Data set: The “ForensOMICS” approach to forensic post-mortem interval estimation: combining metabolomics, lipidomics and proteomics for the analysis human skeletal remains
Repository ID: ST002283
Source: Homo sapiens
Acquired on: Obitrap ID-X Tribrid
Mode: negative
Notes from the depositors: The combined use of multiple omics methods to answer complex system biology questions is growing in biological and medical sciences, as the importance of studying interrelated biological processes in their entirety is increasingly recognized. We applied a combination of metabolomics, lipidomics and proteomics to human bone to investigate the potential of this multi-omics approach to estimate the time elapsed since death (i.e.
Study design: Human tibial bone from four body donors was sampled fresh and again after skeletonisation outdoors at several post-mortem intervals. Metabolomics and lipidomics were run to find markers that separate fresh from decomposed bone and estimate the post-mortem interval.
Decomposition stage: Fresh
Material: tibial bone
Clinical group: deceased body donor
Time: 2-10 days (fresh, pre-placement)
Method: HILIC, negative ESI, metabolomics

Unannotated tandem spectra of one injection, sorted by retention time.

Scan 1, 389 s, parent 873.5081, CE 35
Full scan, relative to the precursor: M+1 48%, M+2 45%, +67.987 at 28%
above 20% of base peak | 102.956, 169.865, 237.074, 301.362, 342.390, 357.748, 395.486, 623.587, 687.540, 871.397
5-20% | 115.901, 117.893

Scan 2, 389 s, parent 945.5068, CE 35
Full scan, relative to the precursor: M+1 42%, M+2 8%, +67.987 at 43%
above 20% of base peak | 174.955, 242.942
5-20% | 146.960, 188.930, 240.283, 251.282
below 5% | 101.958, 128.068, 133.152, 142.035, 194.875, 200.770, 265.968, 410.472

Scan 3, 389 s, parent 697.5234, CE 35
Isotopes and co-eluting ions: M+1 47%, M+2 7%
above 20% of base peak | 238.303, 265.709, 283.263, 451.716

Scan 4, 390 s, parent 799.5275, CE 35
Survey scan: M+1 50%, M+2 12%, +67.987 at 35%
above 20% of base peak | 96.959, 96.969, 799.532
5-20% | 137.011, 143.871, 227.931, 249.261, 311.872, 350.422, 374.134, 376.009, 463.394, 478.910, 687.541
below 5% | 88.026, 97.011, 157.839, 184.236

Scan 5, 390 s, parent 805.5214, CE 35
above 20% of base peak | 102.956, 627.518, 687.542, 759.614
below 5% | 109.917, 114.027, 148.925, 153.922, 165.844, 180.989, 225.872, 308.214, 390.135, 548.975, 642.560

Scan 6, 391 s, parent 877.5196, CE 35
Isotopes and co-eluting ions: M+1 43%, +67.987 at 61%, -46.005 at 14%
above 20% of base peak | 146.960, 174.955, 699.558, 831.654
5-20% | 385.791, 741.605, 809.612
below 5% | 118.966, 181.889, 201.013, 263.724, 264.185, 279.169, 281.249, 295.029, 314.252, 382.219, 391.660, 395.061, 450.223, 472.514, 722.565

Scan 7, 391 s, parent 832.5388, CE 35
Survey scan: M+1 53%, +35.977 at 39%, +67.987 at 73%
above 20% of base peak | 129.975, 162.852, 169.097, 171.937, 199.163, 385.399, 442.126, 537.333, 688.546, 786.443
5-20% | 90.097

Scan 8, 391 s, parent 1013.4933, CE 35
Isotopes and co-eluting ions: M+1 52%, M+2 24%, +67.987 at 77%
above 20% of base peak | 174.955, 242.942
5-20% | 108.958, 112.143, 133.147, 217.746, 289.059, 290.877, 432.305

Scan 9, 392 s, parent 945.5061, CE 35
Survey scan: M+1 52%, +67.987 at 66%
above 20% of base peak | 174.955, 242.942
5-20% | 106.976, 125.965, 127.943, 146.960, 173.124, 175.914, 284.248, 304.846, 312.320, 322.773, 380.756, 542.994

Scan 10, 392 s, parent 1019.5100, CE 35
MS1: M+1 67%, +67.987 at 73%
above 20% of base peak | 112.985, 180.972, 185.965, 248.959, 282.776, 328.739, 356.007, 382.694, 398.164, 592.370, 882.464
5-20% | 135.107

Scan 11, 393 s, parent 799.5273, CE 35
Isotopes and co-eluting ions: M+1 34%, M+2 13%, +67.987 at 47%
above 20% of base peak | 96.959, 96.969, 202.176, 351.934, 372.970, 448.551, 449.961, 450.006, 493.334, 799.521
5-20% | 86.076, 115.060, 141.049, 144.029

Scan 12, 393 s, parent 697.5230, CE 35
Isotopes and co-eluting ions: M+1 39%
above 20% of base peak | 84.008, 197.015, 202.939, 239.206, 283.260, 324.394, 586.469, 588.134, 612.392, 677.088

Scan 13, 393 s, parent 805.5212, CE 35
above 20% of base peak | 627.518, 759.615
5-20% | 102.956, 687.541
below 5% | 96.017, 100.951, 129.017, 143.956, 146.881, 516.567, 609.499, 622.619, 645.527, 719.018

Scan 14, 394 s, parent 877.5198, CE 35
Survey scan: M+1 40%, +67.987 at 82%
above 20% of base peak | 174.955, 383.380, 699.556, 741.602, 831.655
5-20% | 96.950, 100.933, 146.960, 171.859, 178.911, 216.840, 248.027, 264.796, 326.054, 429.682, 436.667, 466.971, 517.868, 611.888, 618.930, 783.961, 860.219

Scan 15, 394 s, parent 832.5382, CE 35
above 20% of base peak | 89.957, 95.080, 104.964, 112.985, 123.009, 123.985, 125.160, 129.975, 135.850, 247.219, 249.820, 326.234, 437.822, 462.259, 504.054, 786.444, 799.234

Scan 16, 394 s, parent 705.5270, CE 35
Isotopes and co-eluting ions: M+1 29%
above 20% of base peak | 116.122, 121.927, 233.870, 261.197, 311.041, 339.160, 343.053, 352.965, 493.706, 579.566, 702.686

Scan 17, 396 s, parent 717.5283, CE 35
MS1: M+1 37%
above 20% of base peak | 99.009, 116.908, 169.900, 406.470, 408.888, 700.802, 700.870

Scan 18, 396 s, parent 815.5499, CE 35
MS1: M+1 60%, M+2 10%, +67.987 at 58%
above 20% of base peak | 112.985, 330.156, 687.543
5-20% | 91.982, 100.884, 103.996, 120.992, 123.870, 139.857, 195.983, 197.862, 428.476, 468.187, 491.114, 716.914

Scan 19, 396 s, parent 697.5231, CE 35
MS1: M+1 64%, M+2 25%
above 20% of base peak | 101.978, 424.237, 476.002, 480.292, 505.827, 552.659, 612.392

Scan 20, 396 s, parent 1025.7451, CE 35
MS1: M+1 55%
above 20% of base peak | 111.060, 159.068, 281.247, 415.334, 994.547

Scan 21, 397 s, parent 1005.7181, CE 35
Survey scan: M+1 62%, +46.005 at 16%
above 20% of base peak | 107.901, 119.151, 182.943, 196.114, 207.084, 264.313, 281.247, 639.580, 681.957

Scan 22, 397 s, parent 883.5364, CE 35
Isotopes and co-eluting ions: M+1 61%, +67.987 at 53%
above 20% of base peak | 94.050, 106.118, 112.985, 131.009, 173.221, 177.814, 185.117, 188.847, 207.154, 231.785, 299.038, 440.526

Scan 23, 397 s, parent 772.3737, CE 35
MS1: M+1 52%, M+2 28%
above 20% of base peak | 100.933, 158.974, 462.284, 594.381, 726.478
5-20% | 101.923, 114.078, 115.920, 116.140, 127.960, 141.823, 168.138, 207.803, 375.237, 592.514
below 5% | 86.011, 94.874

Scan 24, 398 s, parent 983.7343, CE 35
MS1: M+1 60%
above 20% of base peak | 115.120, 119.890, 130.056, 145.189, 161.804, 234.883, 236.924, 252.242, 255.232, 264.821, 443.377, 447.399, 517.565

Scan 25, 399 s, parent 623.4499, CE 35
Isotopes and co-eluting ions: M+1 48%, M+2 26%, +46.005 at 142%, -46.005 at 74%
above 20% of base peak | 155.059, 158.128, 171.904, 178.091, 271.920, 274.693, 525.927, 584.579

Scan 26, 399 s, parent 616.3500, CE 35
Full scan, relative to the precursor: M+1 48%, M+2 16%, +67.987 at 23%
above 20% of base peak | 480.295, 481.298, 571.348
5-20% | 279.184, 306.865, 374.203, 375.240, 376.241, 457.104, 463.286, 530.466, 555.318

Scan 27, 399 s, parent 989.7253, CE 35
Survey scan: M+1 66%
above 20% of base peak | 106.133, 123.972, 149.031, 151.901, 157.092, 164.171, 190.243, 215.895, 261.947, 350.419, 585.934, 667.027

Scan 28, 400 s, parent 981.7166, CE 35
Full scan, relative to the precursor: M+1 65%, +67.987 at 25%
above 20% of base peak | 112.149, 150.167, 152.149, 162.904, 197.153, 201.048, 226.126, 255.231, 261.227, 297.735, 401.920, 435.997, 498.485, 638.592

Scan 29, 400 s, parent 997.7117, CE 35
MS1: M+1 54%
above 20% of base peak | 110.058, 133.001, 234.849, 249.939, 251.864, 262.737, 269.299, 336.958, 367.713, 377.849, 442.655, 529.985

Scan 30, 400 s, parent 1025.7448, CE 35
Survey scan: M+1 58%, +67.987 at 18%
above 20% of base peak | 120.020, 141.086, 192.097, 281.245, 295.227, 493.252, 524.275, 602.546, 623.879, 671.671, 697.220, 758.604, 878.280, 935.376

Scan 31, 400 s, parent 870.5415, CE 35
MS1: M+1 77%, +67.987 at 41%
above 20% of base peak | 110.872, 112.985, 125.043, 125.964, 130.157, 153.171, 155.811, 161.035, 238.786, 245.107, 275.799, 286.779, 320.068, 506.914, 553.294, 560.424

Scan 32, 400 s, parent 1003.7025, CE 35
above 20% of base peak | 114.120, 126.912, 150.158, 167.996, 313.258, 501.300, 634.400, 846.940, 945.890

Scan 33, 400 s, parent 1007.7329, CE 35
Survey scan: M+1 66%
above 20% of base peak | 109.976, 117.146, 156.051, 162.109, 221.071, 330.930, 407.273, 542.240, 606.325, 632.572, 778.435, 834.779, 967.449, 1000.270

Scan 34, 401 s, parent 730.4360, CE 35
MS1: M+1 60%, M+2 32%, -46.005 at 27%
above 20% of base peak | 462.287, 463.291, 553.341, 595.388, 685.438
5-20% | 96.076, 100.934, 158.975, 170.054, 227.117, 310.071, 315.716, 552.335, 594.384, 645.322

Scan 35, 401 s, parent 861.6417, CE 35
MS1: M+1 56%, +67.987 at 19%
above 20% of base peak | 277.316, 281.247, 861.643
5-20% | 95.110, 107.882, 201.062, 351.212

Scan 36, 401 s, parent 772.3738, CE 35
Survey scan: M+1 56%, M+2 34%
above 20% of base peak | 100.933, 158.974, 462.284, 594.381, 726.478
5-20% | 115.920, 142.935, 144.069, 170.139, 229.084, 247.294, 253.863, 330.350, 375.237, 583.772
below 5% | 100.930, 101.072, 104.136, 106.112, 115.073

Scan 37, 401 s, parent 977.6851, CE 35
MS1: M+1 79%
above 20% of base peak | 115.977, 126.883, 139.942, 161.179, 162.137, 272.789, 276.005, 406.214, 452.555, 518.470, 578.917

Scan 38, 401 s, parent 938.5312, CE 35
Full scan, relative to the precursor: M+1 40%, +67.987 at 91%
above 20% of base peak | 101.956, 105.025, 112.985, 147.915, 187.199, 189.994, 350.105, 351.168, 457.154, 552.212, 653.640

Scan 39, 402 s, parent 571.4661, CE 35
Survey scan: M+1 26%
above 20% of base peak | 97.892, 106.140, 243.148, 299.161, 299.341, 299.949, 393.234, 502.892, 525.329

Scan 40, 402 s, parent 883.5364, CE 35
above 20% of base peak | 107.917, 108.851, 112.985, 123.837, 212.909, 221.028, 241.175, 314.998, 334.366, 381.824, 457.865

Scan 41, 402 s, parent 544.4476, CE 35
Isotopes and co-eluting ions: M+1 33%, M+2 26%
above 20% of base peak | 480.295, 498.306
5-20% | 76.878, 109.086, 184.042, 260.925, 290.141, 301.752, 375.237, 391.231, 425.114, 462.288, 472.215, 544.447

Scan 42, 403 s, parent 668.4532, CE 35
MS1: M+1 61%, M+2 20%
above 20% of base peak | 100.933, 115.920, 158.975
5-20% | 473.126
below 5% | 204.875, 207.244, 284.301, 384.762

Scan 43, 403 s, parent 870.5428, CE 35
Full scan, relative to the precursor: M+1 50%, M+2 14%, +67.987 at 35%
above 20% of base peak | 112.985, 305.824, 316.676, 328.250, 350.119, 417.886, 452.955, 455.776, 535.657, 548.054, 600.408, 705.808
5-20% | 94.994, 99.106, 127.012

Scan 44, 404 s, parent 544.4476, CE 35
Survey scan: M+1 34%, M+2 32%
above 20% of base peak | 98.871, 106.090, 162.149, 165.878, 178.198, 252.086, 446.731, 456.789, 482.296, 488.080, 500.305

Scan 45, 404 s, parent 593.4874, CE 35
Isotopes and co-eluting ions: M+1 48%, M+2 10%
above 20% of base peak | 84.008, 163.127, 197.012, 299.361, 321.690, 422.333, 437.909, 490.003, 507.849, 508.472

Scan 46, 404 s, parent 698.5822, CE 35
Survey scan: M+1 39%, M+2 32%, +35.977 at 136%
above 20% of base peak | 107.953, 142.136, 219.991, 329.704, 384.130, 448.816, 612.263

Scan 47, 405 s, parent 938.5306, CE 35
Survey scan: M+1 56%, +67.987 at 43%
above 20% of base peak | 112.985, 147.923, 154.820, 268.201, 406.325, 457.226, 515.659

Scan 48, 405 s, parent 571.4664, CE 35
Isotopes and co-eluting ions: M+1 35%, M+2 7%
above 20% of base peak | 123.838, 139.163, 153.151, 343.685, 391.233, 393.234, 481.990, 525.330

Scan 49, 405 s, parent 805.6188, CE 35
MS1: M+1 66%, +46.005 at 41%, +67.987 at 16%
above 20% of base peak | 255.232, 627.518, 629.328, 629.521, 761.420, 761.615
5-20% | 89.934, 92.897, 187.771, 250.805, 306.148, 313.748, 452.928, 488.899, 567.967

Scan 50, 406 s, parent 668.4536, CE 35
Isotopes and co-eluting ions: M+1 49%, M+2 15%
above 20% of base peak | 100.933, 115.920, 158.975
below 5% | 79.951, 99.925, 116.928, 346.085, 360.797, 447.879, 473.902, 586.447

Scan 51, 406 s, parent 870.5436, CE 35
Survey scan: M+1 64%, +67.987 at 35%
above 20% of base peak | 98.894, 112.985, 123.900, 129.919, 134.855, 168.997, 338.985, 361.698, 562.564, 656.792

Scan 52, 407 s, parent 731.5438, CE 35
above 20% of base peak | 462.287, 463.290, 552.339, 553.340, 595.387, 685.437
5-20% | 100.934, 101.934, 113.024, 297.003, 375.238, 376.244, 448.280, 674.637

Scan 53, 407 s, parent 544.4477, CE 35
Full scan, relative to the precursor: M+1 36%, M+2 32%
above 20% of base peak | 480.295, 498.306, 544.448
5-20% | 81.988, 184.043, 301.079, 375.239
below 5% | 275.806

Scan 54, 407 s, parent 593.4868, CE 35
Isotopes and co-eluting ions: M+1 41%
above 20% of base peak | 84.008, 229.921, 282.227, 306.794, 508.470

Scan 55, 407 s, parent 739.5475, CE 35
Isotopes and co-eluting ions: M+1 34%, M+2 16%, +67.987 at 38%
above 20% of base peak | 689.557
5-20% | 168.042, 236.103, 341.773
below 5% | 86.107, 113.089, 114.864, 129.020, 208.933, 211.037, 221.827, 356.914, 522.744, 552.378, 618.029

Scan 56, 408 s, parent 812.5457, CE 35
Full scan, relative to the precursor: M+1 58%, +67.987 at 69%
above 20% of base peak | 112.985, 120.048, 125.946, 152.936, 195.040, 228.078, 294.783, 305.224, 529.985, 655.501

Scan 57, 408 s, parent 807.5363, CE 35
above 20% of base peak | 102.956, 628.523, 629.323, 629.521, 689.556, 761.419, 761.617
5-20% | 102.894, 136.955, 159.187, 159.877, 178.960, 210.130, 244.265, 263.858, 455.538

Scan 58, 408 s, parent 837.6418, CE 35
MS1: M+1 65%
above 20% of base peak | 106.121, 107.972, 154.054, 307.733, 307.882, 383.898, 566.496, 670.579, 781.469, 790.101

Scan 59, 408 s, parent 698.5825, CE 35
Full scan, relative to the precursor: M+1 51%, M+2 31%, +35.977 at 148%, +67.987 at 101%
above 20% of base peak | 107.984, 305.314, 398.721, 480.297, 481.302, 577.475

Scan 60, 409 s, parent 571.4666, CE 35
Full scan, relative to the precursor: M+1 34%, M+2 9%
above 20% of base peak | 123.917, 150.927, 253.719, 391.233, 392.235, 393.234, 428.790, 474.023, 481.297, 525.331

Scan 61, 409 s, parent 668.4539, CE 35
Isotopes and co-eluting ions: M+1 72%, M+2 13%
above 20% of base peak | 100.933, 115.920, 158.975
5-20% | 406.690, 419.708, 473.347
below 5% | 116.928, 127.900, 203.080, 326.802

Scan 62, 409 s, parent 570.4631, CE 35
above 20% of base peak | 391.233, 392.235, 524.331
5-20% | 73.926, 87.872, 285.017, 311.204, 318.072

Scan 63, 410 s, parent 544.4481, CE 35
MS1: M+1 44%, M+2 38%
above 20% of base peak | 480.295, 498.306
5-20% | 79.896, 91.886, 184.042, 375.238, 462.284
below 5% | 106.127, 166.033, 236.973, 306.810, 430.867
